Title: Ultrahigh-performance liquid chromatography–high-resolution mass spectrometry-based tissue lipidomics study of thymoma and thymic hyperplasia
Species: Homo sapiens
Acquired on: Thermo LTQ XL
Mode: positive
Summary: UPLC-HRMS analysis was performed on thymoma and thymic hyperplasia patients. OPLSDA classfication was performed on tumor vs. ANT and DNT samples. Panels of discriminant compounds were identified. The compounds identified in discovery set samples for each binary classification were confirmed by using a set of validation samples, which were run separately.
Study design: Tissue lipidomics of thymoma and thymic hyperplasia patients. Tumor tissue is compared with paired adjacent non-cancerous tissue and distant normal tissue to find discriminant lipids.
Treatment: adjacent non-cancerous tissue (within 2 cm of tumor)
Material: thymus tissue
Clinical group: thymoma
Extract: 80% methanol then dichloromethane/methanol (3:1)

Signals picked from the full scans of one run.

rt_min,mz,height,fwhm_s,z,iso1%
9.39,744.535,7.2e4,13,1,21
9.39,766.536,1.8e4,17,1,46
9.39,721.644,1.5e4,35,-,-
9.39,835.600,1.4e4,12,-,-
9.39,429.429,1.4e4,16,-,-
9.39,744.482,1.0e4,11,-,-
9.39,791.607,9.3e3,8,-,-
9.39,860.520,8.8e3,21,-,-
9.39,836.669,8.4e3,15,-,-
9.39,829.507,7.3e3,27,-,-
9.42,812.650,3.2e4,14,1,50
9.42,603.498,1.5e4,5,-,-
9.42,813.584,1.4e4,7,-,-
9.42,786.732,1.1e4,11,-,-
9.42,186.149,1.0e4,14,-,-
9.42,384.370,7.5e3,33,-,-
9.43,812.591,2.8e4,15,1,53
9.43,603.509,1.8e4,8,-,-
9.43,605.524,1.6e4,16,-,-
9.43,788.632,9.3e3,11,-,-
9.43,203.157,7.6e3,13,-,-
9.43,914.609,7.3e3,10,-,-
9.43,180.102,7.3e3,33,-,-
9.43,186.142,7.2e3,11,-,-
9.45,772.612,2.7e4,18,1,30
9.45,384.356,2.4e4,6,-,-
9.45,760.608,1.8e4,8,-,-
9.45,786.716,1.4e4,11,-,-
9.45,785.653,9.3e3,17,-,-
9.45,744.465,8.6e3,8,-,-
9.46,778.575,7.3e4,17,1,57
9.46,797.650,2.6e4,18,-,-
9.46,790.533,1.6e4,18,-,-
9.46,760.564,1.3e4,18,-,-
9.46,771.561,1.2e4,13,-,-
9.48,744.523,3.2e4,8,-,-
9.48,198.113,2.3e4,13,-,-
9.48,338.331,1.3e4,15,-,-
9.48,744.656,8.3e3,6,-,-
9.51,786.677,1.9e4,6,-,-
9.52,768.587,1.9e4,30,-,-
9.54,824.614,2.2e4,16,-,-
9.54,605.519,1.1e4,6,-,-
9.54,787.523,8.3e3,11,-,-
9.54,384.371,7.7e3,8,-,-
9.56,198.115,1.9e4,8,-,-
9.56,199.981,9.8e3,23,-,-
9.56,687.575,9.2e3,14,-,-
9.56,797.665,8.6e3,5,-,-
9.57,109.076,7.3e3,52,-,-
9.59,675.675,8.8e3,58,1,50
9.59,605.530,7.1e3,11,-,-
9.60,798.654,1.3e4,19,-,-
9.62,771.634,3.0e4,18,1,45
9.62,804.573,1.0e4,6,1,47
9.62,267.983,9.3e3,16,-,-
9.62,760.554,9.0e3,11,-,-
9.63,825.618,1.2e4,12,-,-
9.63,842.589,1.1e4,29,1,46
9.65,686.571,1.9e4,16,-,-
9.65,829.677,1.2e4,19,1,63
9.65,384.324,1.1e4,14,-,-
9.65,687.209,8.2e3,6,-,-
9.66,786.523,7.9e3,8,-,-
9.66,429.415,7.8e3,14,-,-
9.68,558.508,1.0e4,10,-,-
9.68,384.325,9.3e3,6,-,-
9.71,466.497,1.3e4,13,1,34
9.71,457.435,1.0e4,11,-,-
9.71,746.633,9.0e3,29,-,-
9.73,572.441,1.1e4,51,-,-
9.73,682.487,7.8e3,48,-,-
9.74,639.495,1.1e4,11,-,-
9.74,655.469,9.5e3,15,-,-
9.74,383.335,7.3e3,33,-,-
9.76,822.635,2.2e4,35,-,-
9.77,786.562,1.5e4,6,-,-
9.77,662.572,1.0e4,18,-,-
9.79,198.110,1.5e4,8,-,-
9.79,338.334,1.2e4,11,-,-
9.79,749.614,1.1e4,26,-,-
9.81,754.575,3.4e4,13,1,47
9.82,589.479,2.2e4,13,1,36
9.82,198.106,1.9e4,3,-,-
9.82,688.587,1.1e4,13,-,-
9.82,1155.973,8.9e3,9,-,-
9.82,665.511,8.2e3,16,-,-
9.84,384.336,2.1e4,11,-,-
9.84,605.453,1.6e4,19,1,40
9.84,612.555,1.1e4,11,1,51
9.84,813.641,8.6e3,10,-,-
9.85,436.341,1.0e4,26,-,-
9.87,823.638,1.0e4,35,-,-
9.90,708.511,2.1e4,32,-,-
9.90,740.559,2.0e4,18,1,37
9.90,890.610,8.6e3,10,1,54
9.90,429.459,8.3e3,9,-,-
9.90,773.607,8.0e3,23,-,-
9.90,160.181,7.9e3,39,-,-
9.90,766.578,7.6e3,7,1,78
